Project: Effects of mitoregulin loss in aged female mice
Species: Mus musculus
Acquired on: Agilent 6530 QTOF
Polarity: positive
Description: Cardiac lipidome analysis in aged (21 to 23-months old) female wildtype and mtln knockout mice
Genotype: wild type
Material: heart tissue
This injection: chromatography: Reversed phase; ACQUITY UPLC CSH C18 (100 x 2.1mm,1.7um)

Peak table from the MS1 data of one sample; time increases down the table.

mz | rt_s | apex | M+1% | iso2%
812.563 | 46 | 1.7e4 | 47 | 16
478.808 | 46 | 1.5e4 | 62 | -
136.050 | 46 | 1.2e4 | - | -
390.249 | 46 | 1.2e4 | 24 | -
673.427 | 46 | 1.1e4 | 36 | 12
285.128 | 46 | 9.3e3 | - | -
218.138 | 46 | 6.6e3 | - | -
369.768 | 46 | 5.0e3 | 56 | -
241.154 | 46 | 4.0e3 | - | -
176.127 | 46 | 3.3e3 | - | -
140.068 | 46 | 3.2e3 | - | -
357.219 | 46 | 2.2e3 | - | -
116.070 | 46 | 2.0e3 | - | -
397.304 | 46 | 2.0e3 | - | -
130.050 | 46 | 1.9e3 | - | -
585.375 | 47 | 2.9e4 | 32 | 8
158.154 | 47 | 2.1e4 | 11 | -
306.215 | 47 | 1.2e4 | 24 | -
200.068 | 47 | 1.0e4 | - | -
146.117 | 47 | 9.2e3 | - | -
499.372 | 47 | 9.0e3 | 32 | -
156.042 | 47 | 7.9e3 | - | -
184.094 | 47 | 7.0e3 | - | -
305.200 | 47 | 6.7e3 | - | -
232.156 | 47 | 3.8e3 | - | -
384.180 | 47 | 3.4e3 | - | -
334.765 | 47 | 2.9e3 | 43 | -
251.138 | 47 | 2.7e3 | - | -
137.059 | 47 | 2.7e3 | - | -
762.468 | 47 | 2.5e3 | - | -
296.065 | 47 | 2.1e3 | - | -
511.406 | 47 | 8.7e3 | 35 | -
490.266 | 47 | 7.6e3 | 29 | -
152.022 | 47 | 7.4e3 | - | -
267.114 | 47 | 6.8e3 | - | -
667.358 | 47 | 6.6e3 | 36 | -
806.495 | 47 | 5.9e3 | 53 | -
233.079 | 47 | 5.3e3 | - | -
147.077 | 47 | 4.1e3 | - | -
274.198 | 47 | 3.2e3 | - | -
507.331 | 47 | 2.6e3 | - | -
166.086 | 47 | 2.5e3 | - | -
106.086 | 48 | 1.4e4 | - | -
193.139 | 48 | 1.2e4 | 22 | -
528.817 | 48 | 9.3e3 | 23 | -
391.780 | 48 | 7.9e3 | - | -
354.169 | 48 | 7.2e3 | 22 | -
268.111 | 48 | 6.3e3 | - | -
773.443 | 48 | 6.2e3 | 46 | -
290.191 | 48 | 4.2e3 | - | -
956.605 | 48 | 3.8e3 | 58 | -
423.242 | 48 | 3.7e3 | - | -
290.227 | 48 | 3.2e3 | - | -
782.538 | 48 | 2.7e3 | - | -
357.104 | 48 | 2.5e3 | - | -
681.372 | 48 | 2.5e3 | - | -
528.222 | 48 | 2.4e3 | - | -
298.098 | 48 | 2.2e3 | - | -
256.709 | 48 | 2.2e3 | - | -
285.196 | 48 | 1.9e3 | - | -
434.781 | 49 | 2.7e4 | 51 | -
868.554 | 49 | 8.5e3 | 51 | -
394.235 | 49 | 7.8e3 | 47 | -
787.460 | 49 | 7.5e3 | 44 | -
338.198 | 49 | 6.9e3 | - | -
242.085 | 49 | 6.6e3 | - | -
593.321 | 49 | 6.0e3 | 37 | -
256.200 | 49 | 5.4e3 | - | -
413.934 | 49 | 4.9e3 | 99 | -
309.538 | 49 | 4.9e3 | 55 | -
256.093 | 49 | 4.1e3 | - | -
950.536 | 49 | 4.0e3 | 59 | -
270.205 | 49 | 3.6e3 | - | -
258.179 | 49 | 3.5e3 | - | -
292.247 | 49 | 3.2e3 | - | -
352.181 | 49 | 3.0e3 | - | -
309.128 | 49 | 2.5e3 | - | -
305.535 | 49 | 2.1e3 | - | -
506.806 | 49 | 2.0e3 | - | -
498.211 | 50 | 2.6e4 | 25 | 12
279.116 | 50 | 2.3e4 | 18 | -
397.797 | 50 | 1.0e4 | 57 | -
621.381 | 50 | 9.7e3 | 32 | -
416.229 | 50 | 9.5e3 | 25 | -
482.331 | 50 | 5.0e3 | 56 | -
570.388 | 50 | 3.6e3 | 50 | -
642.253 | 50 | 3.6e3 | - | -
305.134 | 50 | 2.2e3 | - | -
359.082 | 50 | 2.1e3 | - | -
1056.622 | 50 | 1.9e3 | - | -
474.270 | 50 | 1.6e4 | 25 | -
254.095 | 50 | 1.2e4 | - | -
1007.689 | 50 | 9.4e3 | 59 | 21
264.203 | 50 | 7.6e3 | - | -
376.270 | 50 | 6.9e3 | - | -
604.297 | 50 | 6.8e3 | - | -
528.376 | 50 | 6.0e3 | - | -
482.237 | 50 | 5.2e3 | - | -
263.936 | 50 | 4.5e3 | - | -
184.169 | 50 | 4.1e3 | - | -
